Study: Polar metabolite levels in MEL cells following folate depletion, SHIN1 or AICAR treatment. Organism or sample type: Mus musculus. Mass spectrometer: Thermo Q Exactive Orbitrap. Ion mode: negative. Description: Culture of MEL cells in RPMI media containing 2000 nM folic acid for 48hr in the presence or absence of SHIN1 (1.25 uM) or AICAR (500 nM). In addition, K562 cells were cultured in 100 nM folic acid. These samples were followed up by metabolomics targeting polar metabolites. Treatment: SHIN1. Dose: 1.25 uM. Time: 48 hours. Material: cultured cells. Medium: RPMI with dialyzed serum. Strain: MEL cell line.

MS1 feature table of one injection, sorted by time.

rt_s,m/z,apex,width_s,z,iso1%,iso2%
630,310.988,1.3e5,12,-,-,-
630,350.041,1.2e5,14,-,-,-
630,141.019,1.2e5,53,-,-,-
630,382.550,1.1e5,14,-,-,-
630,410.563,1.1e5,14,-,-,-
630,432.558,9.9e4,9,2,43,-
630,394.062,9.1e4,18,-,-,-
630,453.111,8.8e4,12,-,-,-
630,422.025,8.7e4,9,-,-,-
630,388.965,8.4e4,12,-,-,-
630,424.041,7.5e4,14,-,-,-
630,321.046,7.0e4,23,-,-,-
630,417.052,6.8e4,12,-,-,-
630,380.046,6.8e4,9,-,-,-
630,118.051,6.4e4,50,-,-,-
633,347.039,9.1e5,14,-,-,-
633,100.985,4.6e5,67,-,-,-
633,302.051,3.8e5,18,-,-,-
633,409.053,2.2e5,12,1,21,-
633,276.072,2.0e5,12,-,-,-
633,204.999,1.9e5,32,-,-,-
633,167.997,1.9e5,9,-,-,-
633,188.020,1.9e5,14,-,-,-
633,325.077,1.8e5,21,-,-,-
633,358.041,1.4e5,14,-,-,-
633,154.947,1.2e5,23,-,-,-
633,346.041,1.2e5,35,-,-,-
633,135.971,1.2e5,28,-,-,-
633,224.023,8.3e4,14,-,-,-
633,258.920,8.1e4,18,-,-,-
633,233.030,6.9e4,18,-,-,-
633,76.012,6.7e4,9,-,-,-
633,198.004,6.2e4,9,-,-,-
633,205.035,6.1e4,16,-,-,-
635,395.027,7.5e5,14,1,13,-
635,106.022,6.9e5,7,-,-,-
635,369.031,3.2e5,9,-,-,-
635,245.971,2.0e5,12,-,-,-
635,332.062,1.8e5,32,-,-,-
635,242.030,1.7e5,12,-,-,-
635,364.020,1.3e5,9,-,-,-
635,201.051,1.1e5,12,-,-,-
635,184.025,9.9e4,16,-,-,-
635,402.068,9.5e4,9,-,-,-
635,215.019,8.9e4,21,-,-,-
635,307.030,7.8e4,28,-,-,-
635,294.082,7.3e4,44,-,-,-
635,309.046,6.6e4,25,-,-,-
635,154.014,6.5e4,14,-,-,-
637,365.016,9.3e5,12,-,-,-
637,112.004,6.1e5,7,-,-,-
637,376.020,2.7e5,12,-,-,-
637,358.955,2.0e5,12,-,-,-
637,237.124,1.7e5,73,-,-,-
637,335.006,1.6e5,9,-,-,-
637,90.971,1.4e5,60,-,-,-
637,385.025,1.4e5,9,-,-,-
637,347.006,1.3e5,12,-,-,-
637,74.994,1.1e5,46,-,-,-
637,140.012,1.1e5,9,-,-,-
637,312.093,9.7e4,14,-,-,-
637,387.041,8.3e4,9,-,-,-
637,219.062,7.1e4,9,-,-,-
637,228.051,6.4e4,12,-,-,-
640,280.977,5.6e5,21,-,-,-
640,350.053,1.8e5,12,-,-,-
640,279.981,1.3e5,23,-,-,-
640,414.050,9.5e4,9,-,-,-
640,91.022,8.5e4,62,-,-,-
640,461.037,7.1e4,9,-,-,-
640,296.065,7.0e4,14,-,-,-
642,141.030,3.9e5,18,-,-,-
642,371.017,2.7e5,11,-,-,-
642,203.000,2.5e5,21,-,-,-
642,290.020,2.0e5,18,-,-,-
642,236.041,1.8e5,16,-,-,-
642,422.038,1.6e5,16,-,-,-
642,142.014,1.6e5,23,-,-,-
642,228.012,1.4e5,11,-,-,-
642,327.027,1.2e5,14,-,-,-
642,393.078,7.8e4,9,-,-,-
644,391.031,7.9e5,14,-,-,-
644,384.042,7.4e5,11,1,8,-
644,259.022,7.2e5,21,-,-,-
644,105.022,6.3e5,23,-,-,-
644,134.045,5.2e5,14,-,-,-
644,474.948,5.1e5,14,-,-,-
644,127.001,1.9e5,18,-,-,-
644,437.033,1.8e5,14,-,-,-
644,376.985,1.6e5,16,-,-,-
644,406.023,1.4e5,9,-,-,-
644,218.035,1.3e5,16,-,-,-
644,105.006,1.3e5,14,-,-,-
644,496.956,1.2e5,11,-,-,-
644,105.008,1.2e5,7,-,-,-
644,352.981,1.2e5,11,-,-,-
644,335.073,1.1e5,28,-,-,-
644,246.030,9.0e4,16,-,-,-
644,511.071,7.6e4,9,-,-,-
644,199.989,6.7e4,9,-,-,-
647,105.024,3.9e5,14,-,-,-
647,556.973,3.5e5,11,-,-,-
647,316.936,2.4e5,14,-,-,-
647,378.961,2.3e5,9,-,-,-
647,292.067,2.3e5,21,-,-,-
647,104.990,2.3e5,21,-,-,-
647,360.944,2.1e5,14,-,-,-
647,105.012,1.9e5,11,-,-,-
647,296.962,1.9e5,14,-,-,-
647,105.027,1.7e5,9,-,-,-
647,519.056,1.5e5,7,-,-,-
647,90.752,1.4e5,16,-,-,-
647,282.966,1.0e5,11,-,-,-
647,474.974,9.9e4,14,-,-,-
647,512.929,6.7e4,7,-,-,-
649,105.023,9.6e5,16,-,-,-
649,291.016,7.6e5,18,1,14,-
649,105.015,6.3e5,23,-,-,-
649,78.959,5.9e5,32,-,-,-
649,219.031,4.8e5,18,-,-,-
649,247.026,4.8e5,14,-,-,-
649,274.980,3.5e5,11,-,-,-
649,275.021,3.3e5,9,-,-,-
649,580.060,2.1e5,9,-,-,-
649,105.048,1.9e5,16,-,-,-
649,105.025,1.9e5,14,-,-,-
649,194.946,1.9e5,14,-,-,-
649,348.038,1.5e5,11,-,-,-
649,224.978,1.4e5,11,-,-,-
649,536.069,1.4e5,14,-,-,-
649,176.936,1.4e5,11,-,-,-
649,502.950,1.3e5,11,1,10,-
649,250.971,1.0e5,11,-,-,-
649,221.060,8.5e4,11,-,-,-
651,318.046,7.9e5,14,-,-,-
651,507.043,4.1e5,8,1,18,10
651,337.082,3.8e5,14,-,-,-
651,161.045,2.9e5,14,-,-,-
651,480.981,2.6e5,14,-,-,-
651,186.004,2.5e5,7,-,-,-
651,193.035,2.3e5,11,-,-,-
651,174.947,2.1e5,16,-,-,-
651,131.015,2.0e5,16,-,-,-
651,522.054,1.4e5,14,-,-,-
651,237.025,1.3e5,14,-,-,-
651,394.940,1.2e5,11,-,-,-
651,125.024,1.2e5,11,-,-,-
651,365.053,1.2e5,9,-,-,-
651,124.040,1.0e5,57,-,-,-
651,174.040,6.7e4,9,-,-,-
653,349.021,6.7e5,11,-,-,-
653,132.030,2.4e5,9,-,-,-
653,506.045,1.2e5,8,-,-,-
656,407.007,4.6e5,14,-,-,-
656,146.009,3.4e5,11,-,-,-
656,326.973,2.6e5,11,-,-,-
656,277.037,2.0e5,11,-,-,-
656,228.027,1.9e5,9,-,-,-
656,249.041,1.5e5,9,-,-,-
656,348.026,1.5e5,9,-,-,-
658,88.988,9.9e5,18,-,-,-
658,426.981,6.4e5,14,-,-,-
658,504.958,1.2e5,11,-,-,-
660,157.011,8.4e5,43,-,-,-
660,134.987,8.3e5,9,-,-,-
660,135.018,7.4e5,18,-,-,-
660,385.026,4.4e5,27,-,-,-
660,118.014,3.4e5,9,-,-,-
660,74.025,3.4e5,34,-,-,-
661,515.052,8.5e4,11,1,17,-
663,145.014,7.8e5,32,-,-,-
663,135.070,7.3e5,7,-,-,-
663,379.032,6.0e5,23,-,-,-
663,137.036,3.6e5,14,-,-,-
663,74.001,3.2e5,11,-,-,-
663,505.959,1.6e5,11,-,-,-
663,91.720,1.4e5,9,-,-,-
665,207.022,9.4e5,11,-,-,-
665,534.968,7.8e5,21,1,51,-
665,437.005,5.6e5,16,-,-,-
665,367.987,5.2e5,14,-,-,-
665,86.001,4.2e5,16,-,-,-
665,452.982,3.0e5,14,-,-,-
665,207.095,2.2e5,18,-,-,-
667,135.072,9.9e5,21,-,-,-
667,264.473,8.8e5,14,-,-,-
667,207.027,3.6e5,14,-,-,-
667,105.757,3.3e5,34,-,-,-
667,516.973,2.0e5,9,2,70,-
669,282.019,7.4e5,14,-,-,-
669,374.036,6.3e5,16,-,-,-
669,307.047,5.9e5,25,-,-,-
669,228.984,5.4e5,34,-,-,-
672,279.052,6.1e5,41,-,-,-
672,211.001,3.2e5,14,-,-,-
672,198.002,2.4e5,11,-,-,-
674,402.994,7.1e5,14,-,-,-
674,364.082,4.5e5,11,-,-,-
674,391.031,3.0e5,9,-,-,-
674,321.027,2.8e5,21,-,-,-
674,102.019,1.8e5,9,-,-,-
674,516.999,9.8e4,9,-,-,-
676,135.044,4.5e5,9,-,-,-
676,103.051,3.4e5,14,-,-,-
676,175.036,3.4e5,11,-,-,-
676,161.026,2.7e5,32,-,-,-
676,131.035,1.7e5,21,-,-,-
679,95.980,3.7e5,388,-,-,-
679,86.025,8.9e4,11,-,-,-
681,422.998,5.8e5,16,-,-,-
681,310.988,4.8e5,32,-,-,-
681,742.070,3.3e5,16,1,33,-
681,423.060,3.3e5,11,-,-,-
681,309.506,2.5e5,9,-,-,-
681,306.076,2.4e5,18,-,-,-
681,96.977,2.4e5,43,-,-,-
681,306.046,2.2e5,11,-,-,-
681,135.050,1.5e5,11,-,-,-
681,507.102,1.5e5,14,1,15,-
681,185.020,1.1e5,34,-,-,-
681,100.040,8.2e4,32,-,-,-
683,426.031,5.8e5,18,-,-,-
683,76.970,4.2e5,415,-,-,-
683,467.044,3.5e5,11,-,-,-
683,459.000,2.9e5,34,-,-,-
683,84.009,2.6e5,263,-,-,-
683,136.035,2.6e5,9,-,-,-
683,135.019,2.4e5,16,-,-,-
683,309.992,1.6e5,7,-,-,-
683,121.040,1.5e5,50,-,-,-
683,417.041,1.3e5,11,-,-,-
683,422.792,1.1e5,9,-,-,-
685,373.100,7.9e5,16,1,16,-
685,99.008,6.2e5,9,-,-,-
685,239.003,3.7e5,41,-,-,-
685,400.993,3.6e5,11,-,-,-
685,429.087,1.6e5,14,-,-,-
685,365.033,1.5e5,23,-,-,-
685,130.051,1.1e5,151,-,-,-
685,380.015,9.9e4,14,-,-,-
688,135.072,2.7e5,23,-,-,-
688,414.989,1.7e5,11,-,-,-
688,243.014,1.3e5,11,-,-,-
688,189.004,9.8e4,32,-,-,-
688,110.024,9.7e4,169,-,-,-
688,113.035,8.9e4,11,-,-,-
690,206.030,1.9e5,14,-,-,-
690,427.030,8.9e4,16,-,-,-
690,550.096,7.7e4,16,-,-,-
690,102.056,7.5e4,9,-,-,-
692,99.009,5.2e5,9,-,-,-
692,245.993,5.1e5,11,-,-,-
692,185.009,2.9e5,60,-,-,-
692,170.009,2.0e5,21,-,-,-
692,402.011,1.9e5,16,-,-,-
692,280.960,1.8e5,11,-,-,-
692,238.007,1.3e5,30,-,-,-
692,291.016,1.3e5,11,-,-,-
692,235.045,1.2e5,14,-,-,-
692,135.043,1.1e5,14,-,-,-
692,142.051,1.1e5,11,-,-,-
692,446.954,9.2e4,9,-,-,-
692,217.994,7.8e4,11,-,-,-
695,263.021,8.4e5,14,-,-,-
695,368.976,3.8e5,14,-,-,-
695,149.009,3.1e5,14,-,-,-
695,262.025,2.4e5,14,-,-,-
695,371.538,1.7e5,11,-,-,-
695,140.980,1.2e5,11,-,-,-
695,435.082,1.2e5,14,-,-,-
695,135.012,9.8e4,11,-,-,-
695,744.085,9.2e4,14,-,-,-
695,94.993,8.5e4,11,-,-,-
695,281.248,7.4e4,44,-,-,-
695,500.999,6.8e4,7,-,-,-
695,349.002,6.8e4,9,-,-,-
697,535.083,6.5e5,14,2,50,-
697,356.387,1.5e5,11,-,-,-
697,667.023,1.4e5,21,-,-,-
699,359.073,2.8e5,14,-,-,-
699,219.014,1.0e5,23,-,-,-
699,306.046,8.7e4,18,-,-,-
699,342.057,7.5e4,23,-,-,-
699,124.040,6.9e4,53,-,-,-
701,350.041,4.9e5,44,-,-,-
701,236.041,3.8e5,28,-,-,-
701,168.981,3.2e5,14,-,-,-
701,135.038,2.8e5,18,-,-,-
701,164.056,2.4e5,32,-,-,-
701,352.041,2.3e5,37,-,-,-
701,452.048,2.3e5,9,-,-,-
701,407.027,1.4e5,14,-,-,-
701,388.965,1.2e5,18,-,-,-
701,394.031,1.0e5,21,-,-,-
704,395.027,4.1e5,16,1,12,-
704,330.046,3.2e5,16,-,-,-
704,643.118,2.5e5,14,-,-,-
704,186.004,2.3e5,30,-,-,-
704,321.054,2.0e5,12,-,-,-
704,365.017,2.0e5,21,-,-,-
704,360.048,1.4e5,9,-,-,-
704,288.083,1.4e5,14,-,-,-
704,177.004,1.0e5,12,-,-,-
704,551.067,9.9e4,12,-,-,-
704,568.071,9.7e4,12,-,-,-
704,174.988,9.0e4,12,-,-,-
704,103.999,7.1e4,14,-,-,-
704,168.529,7.1e4,12,-,-,-
704,112.040,6.6e4,119,-,-,-
706,205.035,5.7e5,14,1,7,-
706,425.038,5.5e5,12,1,14,-
706,99.009,5.0e5,157,-,-,-
706,348.057,3.1e5,16,-,-,-
706,187.024,3.0e5,14,-,-,-
706,552.064,2.8e5,14,-,-,-
706,297.036,2.8e5,14,-,-,-
706,166.054,2.0e5,391,-,-,-
706,132.030,1.5e5,21,-,-,-
706,123.056,1.4e5,12,-,-,-
706,424.041,1.3e5,9,-,-,-
706,143.035,1.3e5,12,-,-,-
706,332.062,1.2e5,18,-,-,-
706,379.063,1.2e5,12,-,-,-
706,179.019,1.2e5,32,-,-,-
706,183.004,1.2e5,12,-,-,-
706,128.983,1.2e5,14,-,-,-
706,404.028,1.1e5,12,-,-,-
706,102.019,9.1e4,21,-,-,-
706,135.971,8.8e4,14,-,-,-
706,221.030,7.3e4,12,-,-,-
706,231.062,6.7e4,9,-,-,-
706,234.025,6.2e4,12,-,-,-
706,292.067,6.0e4,25,-,-,-
708,337.041,8.5e5,14,1,12,-
708,78.959,7.0e5,14,-,-,-
708,267.035,4.5e5,16,1,8,-
708,390.981,4.1e5,11,-,-,-
708,312.007,4.1e5,14,-,-,-
708,378.012,3.5e5,12,-,-,-
708,188.020,3.3e5,21,-,-,-
708,279.035,3.3e5,14,-,-,-
708,144.030,3.2e5,12,-,-,-
708,303.999,2.9e5,14,-,-,-
708,147.030,2.6e5,72,-,-,-
708,316.031,2.4e5,18,-,-,-
708,114.019,2.3e5,39,-,-,-
708,142.014,2.2e5,28,-,-,-
708,174.004,2.1e5,14,-,-,-
708,275.052,2.0e5,12,-,-,-
708,377.014,1.9e5,12,-,-,-
708,244.952,1.7e5,14,-,-,-
708,243.472,1.6e5,14,-,-,-
708,126.019,1.4e5,25,-,-,-
708,141.067,1.1e5,14,-,-,-
708,389.985,1.1e5,9,-,-,-
708,88.984,9.5e4,9,-,-,-
708,98.025,9.3e4,164,-,-,-
708,282.993,9.2e4,14,-,-,-
708,288.072,8.4e4,16,-,-,-
708,159.077,7.5e4,12,-,-,-
708,233.030,7.4e4,16,-,-,-
708,243.014,7.2e4,21,-,-,-
711,307.011,6.9e5,14,1,7,-
711,465.982,2.0e5,14,1,14,-
711,329.986,1.4e5,9,-,-,-
711,256.970,1.2e5,9,-,-,-
711,86.025,1.2e5,18,-,-,-
711,100.988,1.1e5,21,-,-,-
711,380.543,1.1e5,14,-,-,-
711,363.020,9.8e4,21,-,-,-
711,333.057,9.7e4,18,-,-,-
711,487.951,9.1e4,11,-,-,-
711,116.035,8.0e4,67,-,-,-
711,148.964,7.0e4,14,-,-,-
713,72.993,4.5e5,16,-,-,-
713,162.004,4.0e5,14,-,-,-
713,301.020,1.9e5,21,-,-,-
713,306.015,1.9e5,14,-,-,-
713,743.188,1.6e5,14,1,33,-
713,434.038,1.5e5,16,-,-,-
713,371.089,1.2e5,16,-,-,-
713,277.000,9.8e4,14,-,-,-
715,233.010,9.1e5,14,-,-,-
715,633.129,8.4e5,16,1,26,9
715,128.968,6.6e5,11,1,11,10
715,132.995,3.4e5,11,-,-,-
715,588.075,3.4e5,16,-,-,-
715,200.965,3.1e5,14,-,-,-
715,232.014,2.0e5,16,-,-,-
715,338.966,2.0e5,14,-,-,-
715,376.894,1.7e5,11,-,-,-
715,204.979,1.6e5,11,-,-,-
715,611.198,1.6e5,11,-,-,-
715,293.955,1.5e5,11,-,-,-
715,200.952,1.4e5,9,-,-,-
715,611.104,1.3e5,11,-,-,-
715,144.945,1.2e5,16,-,-,-
715,202.941,1.2e5,14,-,-,-
715,230.537,1.1e5,21,-,-,-
715,121.029,1.1e5,392,-,-,-
